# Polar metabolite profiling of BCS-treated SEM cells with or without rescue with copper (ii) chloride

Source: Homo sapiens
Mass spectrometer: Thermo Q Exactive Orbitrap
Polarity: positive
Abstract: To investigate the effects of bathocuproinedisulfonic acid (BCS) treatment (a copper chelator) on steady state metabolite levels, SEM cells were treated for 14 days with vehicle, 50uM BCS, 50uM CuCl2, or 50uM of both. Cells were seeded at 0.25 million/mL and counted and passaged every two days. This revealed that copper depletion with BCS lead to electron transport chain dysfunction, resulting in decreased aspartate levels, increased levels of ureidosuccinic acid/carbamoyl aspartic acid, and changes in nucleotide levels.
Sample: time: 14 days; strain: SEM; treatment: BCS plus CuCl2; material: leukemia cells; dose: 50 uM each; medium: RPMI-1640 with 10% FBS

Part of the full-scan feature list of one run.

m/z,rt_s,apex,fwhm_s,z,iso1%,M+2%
243.050,254,1.7e6,50,1,13,-
841.941,260,1.4e6,61,1,38,32
89.996,260,9.0e5,22,-,-,-
149.023,262,1.8e6,6,-,-,-
143.081,265,1.7e6,17,1,9,-
114.066,276,4.6e6,15,1,5,-
117.085,276,2.5e6,15,1,6,-
221.121,276,7.9e5,79,-,-,-
89.997,284,1.0e6,22,-,-,-
413.993,286,3.4e6,15,-,-,-
149.023,288,1.7e6,15,-,-,-
220.118,295,7.4e6,79,-,-,-
89.996,295,1.4e6,13,-,-,-
414.042,295,7.0e5,35,-,-,-
176.113,302,2.3e7,7,-,-,-
88.076,302,7.7e5,16,-,-,-
166.086,308,1.7e7,20,1,10,-
88.076,308,2.0e6,10,1,4,-
128.101,310,1.3e6,19,-,-,-
176.113,311,3.2e7,15,-,-,-
129.105,311,2.0e7,19,-,-,-
120.081,311,8.7e6,17,1,8,-
175.110,311,2.8e6,19,-,-,-
89.996,316,1.4e6,12,-,-,-
413.993,321,4.1e6,34,-,-,-
809.973,324,3.1e7,82,1,35,24
120.081,324,2.4e6,9,-,-,-
173.092,324,1.4e6,16,1,7,-
414.027,330,1.1e6,13,-,-,-
414.033,333,1.9e6,82,1,16,-
414.041,333,7.1e5,38,-,-,-
130.159,334,1.3e6,15,1,12,-
139.119,337,1.2e7,12,-,-,-
86.096,342,3.2e6,7,-,-,-
414.004,343,3.0e8,90,1,18,8
378.967,343,3.7e6,82,1,17,10
528.074,346,8.4e5,23,1,30,-
353.115,348,1.4e6,9,1,18,-
398.975,349,1.9e6,10,1,17,17
133.105,349,1.3e6,6,-,-,-
204.123,352,3.0e6,13,1,11,-
364.988,352,1.8e6,82,1,13,9
367.004,352,1.0e6,19,1,16,12
491.982,352,6.9e5,144,-,-,-
351.009,353,1.8e6,23,-,-,-
197.044,353,9.2e5,29,1,12,-
215.055,355,5.5e6,40,1,10,-
168.011,355,2.8e6,38,1,8,5
133.105,355,1.7e6,9,-,-,-
203.055,355,8.8e5,38,1,11,-
158.117,355,7.6e5,20,1,12,-
335.015,355,6.8e5,38,-,-,-
86.096,356,1.1e7,12,-,-,-
92.110,356,4.2e6,16,-,-,-
337.030,356,3.8e6,43,1,15,8
139.119,358,2.6e7,19,-,-,-
212.095,358,1.2e7,44,1,7,4
118.086,359,7.9e7,18,1,6,-
176.139,359,1.6e6,15,1,7,-
418.960,362,8.8e6,34,1,16,9
814.928,362,4.6e6,35,1,36,23
434.934,362,2.2e6,35,1,16,14
149.023,362,2.0e6,225,-,-,-
138.116,362,1.0e6,21,-,-,-
132.102,364,4.9e7,19,1,7,-
139.119,364,3.3e7,7,1,0,-
86.096,364,1.3e7,18,1,5,-
92.110,364,7.2e6,15,-,-,-
346.148,367,8.9e5,22,-,-,-
296.130,368,8.8e5,233,-,-,-
171.113,372,2.3e6,31,-,-,-
150.058,372,2.0e6,6,-,-,-
150.058,387,1.3e7,22,1,6,5
109.063,387,1.5e6,22,-,-,-
156.072,389,2.8e7,22,-,-,-
138.049,389,9.5e6,22,-,-,-
188.071,389,6.9e6,21,1,12,-
205.097,389,5.5e6,21,1,12,-
133.032,389,5.0e6,22,1,5,5
158.068,389,1.3e6,22,-,-,-
104.053,389,7.7e5,21,-,-,-
155.069,390,1.3e6,22,-,-,-
141.066,393,7.0e5,15,-,-,-
114.091,399,1.1e6,199,-,-,-
234.077,408,9.8e5,68,-,-,-
102.128,409,2.7e6,19,1,6,-
203.139,418,8.3e5,16,1,10,-
158.154,420,2.5e6,16,1,9,-
161.165,420,9.3e5,24,1,9,-
120.066,420,8.6e5,19,1,4,-
88.112,423,2.9e6,28,-,-,-
124.100,423,1.8e6,6,-,-,-
122.084,426,1.1e6,4,-,-,-
165.051,426,1.0e6,28,1,4,13
124.100,427,6.2e6,6,-,-,-
118.086,427,6.0e6,9,-,-,-
219.097,429,1.3e6,10,1,9,-
88.112,430,6.8e6,7,1,5,-
367.004,430,3.2e6,10,1,19,10
388.986,430,2.4e6,7,1,17,8
436.141,430,2.0e6,9,1,15,-
189.087,430,7.7e5,10,-,-,-
230.186,432,2.6e6,13,1,11,-
130.050,432,2.0e6,12,1,8,-
261.144,432,1.5e6,10,1,11,-
139.050,432,1.1e6,10,-,-,-
148.060,432,1.1e6,9,-,-,-
72.081,432,9.5e5,12,-,-,-
124.100,433,9.3e6,7,-,-,-
117.074,433,9.2e6,6,-,-,-
118.086,433,8.2e6,7,1,6,-
77.091,433,2.4e6,12,-,-,-
157.061,433,1.6e6,10,1,7,-
154.050,433,6.9e5,9,-,-,-
117.068,436,8.1e5,16,1,7,-
116.071,438,2.4e8,13,1,6,-
122.084,438,3.7e7,15,-,-,-
70.065,438,4.6e6,15,1,8,-
75.075,438,1.6e6,15,-,-,-
121.081,439,1.4e6,15,-,-,-
117.068,439,8.1e5,10,1,7,-
116.067,442,1.4e6,13,-,-,-
241.154,447,7.7e5,18,1,15,-
182.081,454,2.3e7,13,1,10,-
165.055,454,5.9e6,13,1,10,-
192.108,456,3.2e7,15,1,0,1
174.085,456,7.3e6,13,-,-,-
136.076,456,6.6e6,13,1,9,-
130.068,456,3.0e6,13,-,-,-
123.044,456,2.1e6,13,1,8,-
191.105,456,2.1e6,13,-,-,-
206.102,456,1.5e6,18,1,10,-
156.074,456,1.5e6,13,-,-,-
147.044,456,1.2e6,13,1,9,-
119.049,456,9.0e5,13,1,11,-
145.100,457,8.2e6,13,-,-,-
127.076,457,1.7e6,15,-,-,-
144.982,457,1.4e6,119,-,-,-
128.071,457,1.3e6,13,-,-,-
189.087,457,1.2e6,12,1,8,-
170.092,459,2.6e6,16,1,7,-
122.081,463,8.1e5,14,-,-,-
187.071,465,7.5e5,22,1,7,-
162.112,466,1.2e7,8,1,9,1
146.118,474,6.2e6,14,1,7,-
277.089,474,8.5e5,14,1,7,9
173.092,477,7.6e5,14,1,7,-
173.201,478,2.2e6,557,-,-,-
205.191,478,1.0e6,88,-,-,-
129.102,483,7.3e5,120,-,-,-
175.108,484,4.2e6,10,1,8,1
166.053,486,2.0e7,10,1,5,5
104.071,486,3.0e6,27,1,4,-
149.027,486,1.7e6,12,1,5,-
203.066,487,1.1e7,12,1,7,-
185.056,487,4.5e6,10,1,8,-
172.067,487,3.0e6,10,-,-,-
167.045,487,1.6e6,12,-,-,-
137.035,487,1.5e6,12,-,-,-
363.069,487,9.9e5,9,-,-,-
358.114,487,8.7e5,7,-,-,-
328.103,488,2.0e6,10,1,11,-
247.129,488,1.7e6,10,1,11,-
333.059,490,1.8e6,12,1,10,-
303.049,491,2.0e6,9,1,15,-
247.057,493,1.4e7,10,1,7,2
269.039,493,3.5e6,9,1,8,5
298.093,493,3.4e6,10,1,9,-
192.050,493,2.8e6,18,1,7,-
171.113,493,2.5e6,82,1,9,-
204.087,493,2.0e6,10,1,10,-
385.127,493,1.3e6,10,1,17,-
88.076,493,9.7e5,254,-,-,-
297.097,493,8.3e5,10,-,-,-
173.021,493,8.3e5,10,-,-,-
212.095,494,4.8e7,15,1,7,4
205.068,494,1.3e7,7,1,6,-
189.037,494,4.2e6,10,1,6,-
74.096,494,1.0e6,22,-,-,-
333.080,494,9.8e5,10,-,-,-
220.081,494,7.7e5,15,-,-,-
323.011,496,1.3e7,9,1,7,10
183.086,496,8.3e6,7,1,7,-
319.004,496,2.5e6,9,1,12,8
129.055,496,1.6e6,7,-,-,-
165.076,496,1.6e6,7,-,-,-
499.056,496,9.4e5,9,-,-,-
263.000,496,7.8e5,10,-,-,-
239.139,496,7.8e5,21,1,17,-
200.113,496,7.8e5,7,-,-,-
497.059,496,7.7e5,9,-,-,-
147.065,496,7.5e5,7,-,-,-
270.148,496,7.4e5,28,-,-,-
202.035,496,7.1e5,9,-,-,-
337.030,497,1.3e7,10,1,14,8
258.044,497,6.3e6,7,-,-,-
713.061,497,5.7e6,12,1,8,81
711.064,497,4.7e6,12,1,10,-
717.056,497,2.6e6,12,1,7,45
709.067,497,2.4e6,12,1,9,-
344.993,497,2.2e6,7,1,8,-
338.049,497,2.2e6,12,-,-,-
340.046,497,1.9e6,12,-,-,-
168.011,497,1.7e6,16,1,8,-
288.055,497,1.7e6,7,-,-,-
257.048,497,1.6e6,7,-,-,-
319.020,497,1.6e6,12,-,-,-
446.052,497,1.4e6,12,-,-,-
122.096,497,1.3e6,269,-,-,-
444.055,497,1.2e6,12,-,-,-
336.052,497,1.2e6,12,-,-,-
336.022,497,9.5e5,30,-,-,-
448.049,497,8.9e5,12,-,-,-
102.128,497,7.7e5,13,-,-,-
305.001,497,7.7e5,10,-,-,-
177.043,497,7.6e5,12,-,-,-
287.059,497,7.5e5,7,-,-,-
342.043,497,7.4e5,12,-,-,-
326.088,497,7.3e5,16,-,-,-
155.034,497,7.2e5,9,-,-,-
278.086,497,7.0e5,9,-,-,-
298.112,499,2.1e6,7,1,11,-
203.055,499,1.8e6,12,1,8,-
217.082,499,1.5e6,10,1,8,-
218.066,499,1.4e6,15,-,-,-
130.050,499,9.9e5,6,-,-,-
280.102,499,9.2e5,9,-,-,-
227.055,499,8.8e5,9,-,-,-
200.055,499,8.5e5,9,-,-,-
245.065,499,7.7e5,9,-,-,-
90.055,499,7.6e5,13,-,-,-
303.068,500,3.0e6,10,1,8,-
196.073,502,7.1e5,9,-,-,-
285.058,511,1.0e6,11,1,10,-
247.140,511,9.2e5,14,1,10,-
219.097,514,1.1e6,14,1,10,-
252.144,514,8.1e5,14,1,17,-
125.076,515,2.8e6,5,-,-,-
102.055,517,3.2e6,6,1,5,-
332.094,517,8.2e5,9,1,9,-
293.010,517,7.4e5,16,-,-,-
310.112,518,1.3e6,9,1,14,-
274.092,518,7.0e5,12,1,12,-
120.065,520,2.5e7,10,1,5,1
74.060,520,2.3e6,10,-,-,-
233.077,520,1.1e6,10,-,-,-
125.076,521,1.2e7,9,-,-,-
363.069,521,1.9e6,10,1,12,-
358.114,521,1.8e6,10,1,14,-
104.107,521,1.8e6,6,-,-,-
460.146,521,1.5e6,7,1,16,8
107.065,521,1.3e6,10,-,-,-
78.067,521,1.1e6,10,-,-,-
189.037,521,1.0e6,10,-,-,-
86.060,523,4.5e6,7,1,4,-
472.145,523,1.6e6,9,1,14,-
144.982,523,1.4e6,19,-,-,-
132.066,524,2.0e8,12,1,6,1
333.085,524,6.2e6,58,1,12,5
114.055,524,1.3e6,12,1,6,-
290.134,524,1.2e6,10,-,-,-
133.063,524,6.9e5,13,-,-,-
94.062,526,8.4e5,6,-,-,-
132.076,527,3.9e7,6,1,5,-
90.055,527,6.2e6,6,-,-,-
86.060,527,3.5e6,7,1,5,-
259.107,529,7.1e5,15,-,-,-
258.110,530,2.0e8,13,1,9,1
90.055,532,8.3e6,9,1,3,-
94.062,532,3.4e6,7,-,-,-
280.091,532,3.3e6,10,1,9,-
184.073,532,1.1e6,15,-,-,-
124.999,532,9.9e5,13,-,-,-
441.161,533,2.5e7,12,1,20,3
104.107,533,1.1e7,9,1,5,-
336.087,533,3.0e6,12,1,7,3
362.082,533,6.9e5,10,-,-,-
94.062,534,2.9e6,6,-,-,-
104.107,537,1.2e7,16,1,5,-
129.066,537,1.6e6,13,-,-,-
666.129,537,9.6e5,12,1,24,-
244.081,539,2.1e6,28,1,10,-
323.094,539,1.5e6,13,1,10,5
126.022,540,2.3e7,12,1,2,5
170.058,540,9.3e6,13,1,4,1
251.036,540,9.8e5,9,-,-,-
148.004,540,8.9e5,12,-,-,-
248.035,540,8.8e5,7,-,-,-
84.044,540,8.2e5,4,-,-,-
110.027,542,8.9e5,12,-,-,-
189.196,545,3.4e6,33,1,10,-
147.070,546,1.3e6,12,-,-,-
169.058,548,5.7e6,7,1,4,-
171.076,548,3.4e6,7,1,8,4
348.069,548,1.7e6,12,1,9,-
130.050,549,2.1e8,13,1,0,1
147.076,549,2.1e8,13,1,6,1
131.053,549,1.2e7,13,1,2,4
84.044,549,8.1e6,9,1,5,-
101.071,549,2.7e6,10,1,5,-
146.092,549,2.6e6,10,1,7,-
151.048,549,8.0e5,13,-,-,-
293.145,549,7.7e5,12,1,19,-
205.129,549,7.0e5,13,-,-,-
148.073,551,1.6e6,13,1,7,-
147.071,552,1.0e6,7,-,-,-
664.113,554,8.1e6,12,1,25,6
686.091,554,7.7e5,12,1,23,-
342.101,554,7.0e5,13,1,15,-
332.561,555,9.4e5,12,2,35,-
123.055,555,7.2e5,12,-,-,-
116.034,557,1.1e6,6,1,5,-
133.061,560,3.0e7,12,1,5,1
155.043,561,5.8e6,13,1,4,-
90.055,561,2.1e6,12,1,3,-
177.025,561,7.7e5,15,-,-,-
87.055,564,2.1e6,16,1,4,-
104.071,566,7.1e6,12,1,5,-
87.044,566,1.3e6,10,-,-,-
86.060,566,1.2e6,12,-,-,-
190.071,566,1.2e6,9,1,8,-
118.086,569,2.9e6,15,1,6,-
361.182,569,1.4e6,12,1,14,-
355.067,569,1.1e6,31,1,16,-
84.044,570,1.0e7,4,-,-,-
148.053,570,1.4e6,10,-,-,-
130.044,572,1.1e6,6,-,-,-
192.024,572,8.9e5,9,-,-,-
212.095,573,2.1e7,13,1,7,5
154.074,573,6.9e6,7,-,-,-
171.076,573,2.1e6,9,-,-,-
170.042,573,1.9e6,9,-,-,-
136.064,573,1.8e6,10,-,-,-
146.165,573,9.3e5,46,-,-,-
252.107,573,8.4e5,10,-,-,-
317.082,573,8.2e5,10,-,-,-
148.060,575,3.4e8,10,1,6,1
130.050,575,1.4e8,10,1,6,1
84.044,575,1.8e7,7,1,4,-
102.055,575,1.5e7,10,1,3,-
76.039,575,1.9e6,12,-,-,-
144.982,575,1.7e6,56,-,-,-
131.034,575,1.3e6,10,-,-,-
149.057,575,1.1e6,10,-,-,-
110.057,575,9.3e5,12,-,-,-
238.045,575,9.1e5,9,-,-,-
216.063,576,3.1e6,9,-,-,-
106.050,576,2.4e6,7,-,-,-
265.111,576,9.8e5,34,1,22,-
222.029,578,1.6e6,15,-,-,-
399.127,578,7.9e5,7,-,-,-
206.055,579,6.7e6,18,1,5,-
149.064,581,3.4e6,9,-,-,-
395.159,581,2.3e6,16,1,21,-
184.060,581,1.1e6,16,-,-,-
367.157,581,8.5e5,12,-,-,-
184.055,581,7.7e5,15,-,-,-
389.120,582,2.5e6,13,1,13,-
184.073,584,8.3e8,18,1,6,1
367.137,584,1.6e8,12,1,11,2
427.104,584,9.2e6,12,1,13,-
125.000,584,4.7e6,10,-,-,-
550.206,584,3.5e6,7,1,21,-
242.126,584,3.1e6,10,-,-,-
185.070,584,2.5e6,12,-,-,-
263.054,584,7.2e5,41,-,-,-
86.096,585,8.3e5,18,-,-,-
184.084,587,2.1e6,15,-,-,-
184.080,588,3.8e6,19,-,-,-
262.050,591,1.9e7,43,-,-,-
134.045,591,1.7e6,19,1,6,-
176.103,591,1.3e6,12,-,-,-
159.076,591,1.2e6,12,-,-,-
399.142,593,5.8e6,18,1,16,5
710.112,593,7.5e5,12,1,31,-
688.128,594,5.5e6,13,1,31,11
139.055,594,1.1e6,18,-,-,-
691.131,594,7.0e5,12,1,21,-
505.069,597,9.7e7,12,1,21,8
508.071,597,9.2e6,12,1,16,8
130.050,597,3.5e6,6,-,-,-
98.984,597,1.2e6,28,-,-,-
264.047,597,7.0e5,40,-,-,-
306.074,598,4.1e6,12,1,12,5
173.021,598,3.1e6,12,-,-,-
475.094,598,1.7e6,13,1,23,-
527.051,601,2.1e6,16,1,27,10
148.060,606,7.0e6,30,-,-,-
130.050,606,4.0e6,10,-,-,-
144.982,606,2.0e6,124,1,5,39
205.082,606,1.4e6,9,1,9,-
166.071,607,1.9e7,13,1,6,1
131.118,607,3.6e6,22,1,7,-
114.091,607,1.7e6,668,1,8,-
147.076,607,1.1e6,37,-,-,-
118.086,607,7.7e5,16,-,-,-
102.128,607,7.6e5,117,-,-,-
158.154,607,7.6e5,230,-,-,-
245.113,609,8.8e5,13,1,13,-
210.061,609,7.9e5,18,1,13,-
